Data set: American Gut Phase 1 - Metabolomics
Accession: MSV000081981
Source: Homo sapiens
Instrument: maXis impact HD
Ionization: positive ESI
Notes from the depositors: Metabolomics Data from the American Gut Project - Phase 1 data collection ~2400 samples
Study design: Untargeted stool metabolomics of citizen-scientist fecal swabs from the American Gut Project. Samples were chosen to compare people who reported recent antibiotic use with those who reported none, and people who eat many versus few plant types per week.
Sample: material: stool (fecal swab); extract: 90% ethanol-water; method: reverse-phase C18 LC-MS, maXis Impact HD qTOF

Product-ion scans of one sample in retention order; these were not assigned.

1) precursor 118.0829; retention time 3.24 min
peak_mz: 118.085, 115.043, 112.950, 76.926
norm. int.: 100, 4, 4, 3

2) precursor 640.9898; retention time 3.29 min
peak_mz: 329.958, 602.028, 118.992, 202.924, 476.777, 500.223, 346.903, 179.954, 313.029, 614.925, 142.941, 189.019, 288.929, 290.007, 327.133, 437.466, 342.078, 485.934, 559.106, 621.996, 623.162, 524.949, 582.006, 619.944, 545.803, 579.017, 581.501, 410.002, 437.904, 342.999, 429.838, 511.720, 351.991, 393.979, 534.157
norm. int.: 100, 100, 67, 63, 63, 63, 57, 55, 53, 53, 49, 47, 47, 45, 45, 45, 43, 43, 43, 43, 43, 41, 41, 41, 39, 39, 39, 37, 37, 35, 35, 35, 33, 33, 33

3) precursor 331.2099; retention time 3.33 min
peak_mz: 331.210, 329.192, 193.998, 247.060, 250.987, 241.139, 272.856, 306.976, 286.900, 238.023, 84.958, 142.950, 277.125, 170.917
norm. int.: 100, 12, 4, 3, 3, 3, 3, 3, 3, 3, 2, 2, 2, 2

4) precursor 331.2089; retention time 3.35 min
peak_mz: 331.211, 329.193, 307.946, 176.957, 281.098, 227.939, 151.151, 309.016, 310.217, 239.114, 227.207, 311.985, 134.940, 263.058, 265.247, 207.122, 261.912, 286.038, 263.909, 223.111, 302.938
norm. int.: 100, 12, 9, 7, 7, 7, 6, 6, 6, 6, 5, 5, 5, 5, 5, 5, 5, 5, 4, 4, 4

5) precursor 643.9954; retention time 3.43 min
peak_mz: 641.003, 602.006, 398.943, 625.105, 637.979, 586.747, 228.990, 268.985, 191.957, 641.510, 385.017, 477.397, 606.962, 515.188, 547.938, 622.027, 311.284, 336.838, 587.413, 229.908, 378.952, 407.821, 582.031, 341.246, 403.444, 435.010, 579.717, 274.941, 314.000, 331.004, 456.001, 234.829, 270.003, 456.892, 517.989, 550.904
norm. int.: 100, 90, 60, 56, 56, 50, 47, 44, 41, 41, 40, 39, 39, 37, 37, 37, 34, 34, 34, 33, 31, 31, 31, 30, 30, 30, 29, 27, 27, 27, 27, 23, 23, 23, 23, 23

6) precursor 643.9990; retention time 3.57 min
peak_mz: 644.008, 641.012, 641.483, 602.014, 610.939, 613.837, 492.971, 622.963, 299.145, 247.933, 479.938, 521.058, 603.039, 177.020, 348.999, 587.021, 458.072, 622.005, 468.907, 542.003, 248.924, 329.006, 388.059, 423.227, 430.029, 335.936, 378.948, 429.995, 582.029, 583.020
norm. int.: 100, 43, 15, 11, 7, 7, 7, 7, 6, 6, 6, 6, 6, 6, 6, 6, 5, 5, 5, 5, 5, 5, 5, 5, 5, 4, 4, 4, 4, 4

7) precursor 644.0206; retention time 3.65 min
peak_mz: 644.012, 641.001, 602.021, 594.991, 443.881, 343.702, 616.912, 381.854, 365.092, 422.997, 274.924, 228.947, 582.018, 367.117, 500.749, 605.028, 584.005, 426.171, 613.050, 145.016, 433.871, 544.042, 413.983, 562.012, 634.947, 253.109, 574.970, 384.910, 595.077, 639.976, 443.777
norm. int.: 100, 20, 10, 7, 6, 6, 6, 5, 5, 5, 5, 5, 5, 4, 4, 4, 4, 4, 4, 4, 4, 4, 4, 4, 4, 3, 3, 3, 3, 3, 3

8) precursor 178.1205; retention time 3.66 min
peak_mz: 178.121, 119.049, 95.082, 175.068, 149.133, 133.029, 154.940, 142.964
norm. int.: 100, 21, 8, 7, 7, 6, 5, 4

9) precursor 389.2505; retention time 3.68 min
peak_mz: 389.252, 349.017, 348.916, 375.155, 119.083, 305.872, 367.065, 229.940, 243.105, 311.919, 317.226, 351.893, 343.837, 149.018, 154.979, 328.914, 271.932, 371.236, 192.891, 223.065, 387.219, 215.023, 383.826, 329.159, 85.067, 349.109, 276.911, 278.971, 335.183
norm. int.: 100, 12, 9, 7, 6, 6, 6, 6, 6, 6, 6, 6, 5, 5, 5, 5, 5, 5, 4, 4, 4, 4, 4, 4, 3, 3, 3, 3, 3

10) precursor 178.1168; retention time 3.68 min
peak_mz: 119.050, 116.002, 137.965, 159.115, 112.991, 98.980, 131.004, 91.056, 109.074, 147.879
norm. int.: 100, 70, 53, 44, 41, 39, 35, 32, 30, 26

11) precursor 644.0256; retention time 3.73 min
peak_mz: 641.013, 600.974, 418.825, 619.974, 533.983, 622.026, 476.531, 537.068, 584.044, 602.799, 194.927, 417.479, 498.016, 226.959, 521.994, 581.565, 371.964, 434.659, 539.990, 507.098, 582.018, 598.979, 616.989, 395.963, 579.068, 611.996, 205.003, 432.960, 561.970, 624.826, 637.314, 252.930, 535.005, 582.980, 379.163, 522.940
norm. int.: 100, 50, 37, 37, 35, 35, 33, 32, 30, 30, 29, 29, 27, 26, 26, 26, 24, 24, 24, 23, 23, 23, 23, 22, 22, 22, 21, 21, 21, 21, 21, 20, 20, 20, 19, 19

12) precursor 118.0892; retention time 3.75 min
peak_mz: 118.086, 116.021, 115.053
norm. int.: 100, 4, 4

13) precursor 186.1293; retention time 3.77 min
peak_mz: 163.114, 181.126, 145.103, 186.132, 144.993, 164.123, 89.043, 161.968, 153.954, 127.097, 93.033, 143.995, 163.082, 176.052, 77.005, 140.996, 84.959, 182.126
norm. int.: 100, 33, 25, 23, 7, 6, 6, 6, 6, 5, 5, 5, 5, 5, 4, 4, 4, 3

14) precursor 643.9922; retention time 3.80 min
peak_mz: 289.985, 602.032, 640.992, 247.112, 584.553, 254.063, 418.765, 237.051, 349.740, 379.897, 486.018, 543.000, 255.086, 376.802, 379.799, 485.036, 522.989, 167.107, 269.036, 359.972, 377.358, 443.022, 587.031, 245.043, 285.060, 396.830, 178.877, 596.884, 576.977, 315.100
norm. int.: 100, 94, 83, 69, 56, 54, 54, 52, 48, 48, 48, 48, 46, 46, 46, 46, 46, 44, 44, 44, 44, 44, 44, 42, 42, 40, 37, 37, 35, 33

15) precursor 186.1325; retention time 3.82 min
peak_mz: 163.115, 145.104, 181.124, 127.093, 129.968, 175.043, 117.932, 114.964, 93.021, 181.096, 128.101, 76.026, 160.987, 182.123, 164.115, 145.927, 167.861, 121.067
norm. int.: 100, 19, 16, 13, 9, 9, 9, 8, 8, 8, 7, 7, 6, 6, 6, 5, 5, 5

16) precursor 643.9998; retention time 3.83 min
peak_mz: 644.009, 598.515, 640.966, 641.001, 641.497, 571.555, 463.871, 206.961, 291.959, 536.104, 622.046, 600.911, 641.991, 355.867, 498.048, 559.860, 145.045, 550.999, 553.948, 213.071, 399.851, 538.016, 255.097, 287.942, 311.010, 586.879, 233.889, 480.169, 582.034, 602.032, 225.933, 270.909, 268.909, 463.209, 515.943, 517.518
norm. int.: 100, 12, 11, 10, 8, 8, 8, 8, 7, 7, 7, 6, 6, 6, 6, 6, 6, 6, 6, 5, 5, 5, 5, 5, 5, 5, 5, 5, 5, 5, 4, 4, 4, 4, 4, 4

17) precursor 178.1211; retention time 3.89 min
peak_mz: 178.122, 119.050, 172.940, 132.054, 74.929
norm. int.: 100, 25, 11, 9, 5

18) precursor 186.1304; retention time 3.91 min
peak_mz: 163.114, 181.126, 145.104, 127.091, 89.039, 95.016, 181.950, 150.020, 164.116, 84.959, 130.061, 183.128, 145.086, 115.987, 105.932, 169.980, 77.021, 181.173, 81.069, 166.983, 114.969, 170.993, 182.123, 159.974, 184.065, 93.038, 177.119, 181.012, 101.042, 121.066, 141.001
norm. int.: 100, 46, 27, 21, 21, 18, 13, 12, 11, 11, 10, 9, 9, 8, 8, 8, 8, 8, 7, 7, 7, 7, 7, 6, 6, 6, 5, 5, 5, 4, 4

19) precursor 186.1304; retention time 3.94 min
peak_mz: 163.113, 181.126, 127.092, 186.131, 182.125, 75.025, 93.036, 128.954, 149.129, 114.032, 107.052, 107.071, 181.949, 166.981, 145.105, 98.985, 139.961, 180.015, 143.996, 140.994, 121.069, 161.968, 164.118
norm. int.: 100, 56, 54, 34, 18, 17, 12, 12, 12, 11, 8, 8, 8, 8, 7, 7, 6, 6, 6, 6, 5, 5, 5

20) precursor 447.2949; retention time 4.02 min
peak_mz: 447.295, 421.445, 424.518, 125.980, 84.045, 344.971, 419.153, 172.984, 378.923, 427.270, 299.018, 400.226, 137.166, 341.962, 412.020, 425.011, 445.315, 399.889, 399.298, 253.060, 417.016, 400.709, 409.016, 281.008, 308.950, 328.823
norm. int.: 100, 14, 10, 9, 9, 8, 8, 8, 8, 8, 7, 7, 7, 7, 7, 7, 7, 6, 6, 6, 6, 6, 6, 5, 5, 5

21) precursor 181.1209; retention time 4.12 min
peak_mz: 181.123, 168.073, 117.987, 171.015, 127.038, 175.983, 96.973, 131.975, 135.112, 179.125, 133.066, 107.082, 161.966, 178.993
norm. int.: 100, 12, 11, 11, 10, 10, 8, 8, 8, 7, 7, 7, 6, 5

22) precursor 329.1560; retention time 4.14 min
peak_mz: 329.153, 283.149, 327.212, 249.916, 96.055, 232.961, 301.059, 282.073, 293.036, 280.097, 145.052, 209.052, 175.144, 293.201, 293.078, 282.933
norm. int.: 100, 11, 8, 7, 7, 7, 6, 6, 6, 6, 5, 5, 4, 4, 4, 4

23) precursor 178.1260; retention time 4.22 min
peak_mz: 119.048, 136.931, 119.028, 76.928, 91.054
norm. int.: 100, 49, 39, 36, 30

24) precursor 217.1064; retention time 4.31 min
peak_mz: 199.132, 135.054, 212.996, 195.031, 199.068, 186.967, 177.008, 157.994
norm. int.: 100, 97, 84, 74, 74, 68, 61, 55

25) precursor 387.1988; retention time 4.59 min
peak_mz: 387.196, 341.193, 327.882, 131.024, 167.024, 239.092, 303.150, 298.893, 204.887, 315.159, 341.159, 195.146, 218.033, 258.050, 320.828, 379.007, 385.291, 109.107, 283.141, 113.959, 136.118, 287.947, 190.963, 304.938, 364.076, 260.092, 385.042, 278.038, 321.977, 284.157, 300.831, 309.315
norm. int.: 100, 10, 5, 5, 5, 5, 4, 4, 4, 4, 4, 4, 4, 4, 4, 4, 4, 3, 3, 3, 3, 3, 3, 3, 3, 3, 3, 3, 3, 2, 2, 2

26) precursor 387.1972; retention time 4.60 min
peak_mz: 387.196, 341.191, 88.049, 366.980, 340.042, 361.347, 255.124, 179.115, 133.969, 283.135, 223.178, 91.981, 164.998, 268.169, 274.893, 121.100, 367.344, 220.174, 284.257, 365.955
norm. int.: 100, 11, 7, 6, 6, 6, 5, 5, 5, 5, 5, 4, 4, 4, 4, 4, 4, 4, 4, 4

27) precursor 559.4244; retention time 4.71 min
peak_mz: 117.089, 541.382, 233.177, 417.167, 387.195, 466.022, 115.075, 542.394, 143.082, 80.942, 96.086, 457.049, 493.747, 205.072, 365.761, 257.968, 101.099, 313.201, 319.023, 355.142, 557.065, 291.214, 517.173, 396.800, 403.231, 404.977, 495.887, 197.043
norm. int.: 100, 86, 43, 41, 36, 34, 31, 31, 28, 27, 26, 24, 22, 22, 22, 20, 19, 19, 19, 19, 19, 18, 18, 16, 16, 16, 16, 14

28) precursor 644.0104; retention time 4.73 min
peak_mz: 644.009, 372.187, 379.877, 631.052, 190.118, 551.009, 232.006, 379.965, 410.992, 426.032, 450.800, 641.014, 238.857, 217.143, 307.156, 559.001, 600.975, 621.017, 558.744
norm. int.: 100, 12, 12, 10, 9, 8, 8, 8, 7, 7, 7, 7, 7, 7, 7, 7, 6, 6, 5

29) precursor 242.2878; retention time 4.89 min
peak_mz: 176.993, 141.123, 214.040, 97.066, 213.105, 221.136, 216.025, 233.037
norm. int.: 100, 96, 96, 93, 89, 85, 81, 59

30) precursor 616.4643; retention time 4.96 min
peak_mz: 245.934, 331.952, 540.005, 247.931, 616.467, 243.943, 288.934, 125.997, 212.913, 246.921, 290.923, 227.964, 267.942, 349.969, 350.950, 250.914, 265.941, 558.021, 233.177, 329.962, 269.934, 391.975, 351.963, 309.956, 287.941, 311.947, 413.975, 475.988, 204.968, 393.971, 285.958, 232.978, 248.917, 307.952, 187.976, 244.928
norm. int.: 100, 93, 85, 68, 62, 52, 46, 43, 42, 40, 40, 38, 38, 38, 38, 37, 36, 35, 34, 34, 33, 33, 33, 31, 29, 28, 28, 27, 25, 25, 25, 25, 23, 23, 22, 22

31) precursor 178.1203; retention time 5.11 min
peak_mz: 178.121, 119.050, 130.997, 136.931, 91.056, 170.074, 163.024, 134.006
norm. int.: 100, 10, 4, 4, 3, 3, 3, 2

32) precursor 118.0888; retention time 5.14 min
peak_mz: 118.086, 107.023
norm. int.: 100, 5

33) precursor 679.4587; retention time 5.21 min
peak_mz: 679.462, 334.999, 355.015, 269.047, 361.721, 345.151, 254.831, 333.019, 426.826, 106.967, 520.510, 581.069, 587.247, 592.396, 622.028, 333.942, 570.755, 587.565, 677.425, 595.121, 640.640, 444.849, 641.004
norm. int.: 100, 11, 10, 9, 9, 9, 8, 8, 8, 7, 7, 7, 7, 7, 7, 6, 6, 6, 6, 5, 5, 5, 5

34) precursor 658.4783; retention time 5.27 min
peak_mz: 117.090, 175.133, 233.176, 176.135, 349.258, 407.305, 115.074, 118.083, 291.221, 233.129, 101.094, 599.447, 113.059, 159.135, 342.138, 114.011, 173.116, 188.918, 483.343, 591.987, 119.093, 234.179, 235.955, 601.456, 177.023, 653.216, 404.896, 576.052, 350.259, 651.056, 99.083, 181.014, 407.172, 546.192, 633.803, 137.092
norm. int.: 100, 77, 51, 24, 12, 10, 9, 9, 8, 8, 6, 6, 6, 6, 6, 5, 5, 5, 5, 5, 5, 5, 5, 4, 4, 4, 4, 4, 4, 4, 4, 4, 4, 4, 4, 3

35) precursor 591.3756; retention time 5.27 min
peak_mz: 591.372, 178.120, 176.140, 353.098, 244.983, 486.003, 539.534, 487.327, 203.139, 406.901, 527.024, 116.985, 565.711, 572.042, 157.984, 549.008, 190.095, 544.938, 589.389, 270.101, 434.798, 478.029, 549.084, 555.750, 246.916, 316.938, 395.061, 511.948
norm. int.: 100, 18, 13, 11, 10, 10, 9, 9, 9, 8, 8, 8, 7, 7, 7, 7, 7, 7, 6, 6, 6, 6, 6, 6, 5, 5, 5, 5

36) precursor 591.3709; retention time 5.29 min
peak_mz: 591.372, 373.236, 140.993, 87.044, 500.978, 536.429, 450.983, 495.214, 462.187, 563.022, 175.126, 434.795, 504.198, 530.960, 546.335, 131.027, 339.251, 503.316, 576.126, 545.369, 485.203, 503.132, 544.067, 471.165
norm. int.: 100, 7, 7, 7, 7, 7, 7, 6, 6, 6, 5, 5, 5, 5, 5, 5, 5, 5, 5, 5, 4, 4, 4, 4

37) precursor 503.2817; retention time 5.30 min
peak_mz: 503.285, 479.112, 399.238, 319.668, 446.267, 209.875, 419.176, 457.267, 495.833, 335.100, 395.092, 447.208, 457.197, 245.169, 401.170, 447.266, 233.073, 443.833, 412.272
norm. int.: 100, 10, 10, 8, 8, 7, 7, 7, 7, 6, 6, 6, 6, 6, 6, 6, 5, 5, 5

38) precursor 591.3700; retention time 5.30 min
peak_mz: 591.371, 545.374, 369.216, 430.770, 205.049, 312.913, 547.498, 571.299, 380.831, 269.972, 271.017, 371.864, 386.834, 588.467, 199.106, 250.894, 427.168, 159.020, 555.156, 275.195, 314.956, 417.152, 445.298, 547.366
norm. int.: 100, 18, 8, 7, 6, 5, 5, 5, 5, 4, 4, 4, 4, 4, 4, 4, 4, 4, 4, 3, 3, 3, 3, 3

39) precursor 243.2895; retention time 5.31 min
peak_mz: 243.293, 172.949, 187.006, 131.086, 185.084, 140.960, 159.069, 85.098, 241.137
norm. int.: 100, 56, 49, 43, 38, 34, 34, 31, 31

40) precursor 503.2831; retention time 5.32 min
peak_mz: 503.283, 440.165, 501.350, 316.108, 310.937, 500.202, 365.008, 457.275, 272.964, 341.294, 500.345, 88.047, 361.809, 446.800, 439.057, 189.109, 429.994, 458.965, 484.003, 248.086, 447.010, 359.818
norm. int.: 100, 5, 5, 5, 4, 4, 3, 3, 3, 3, 3, 3, 3, 3, 3, 3, 3, 3, 3, 2, 2, 2
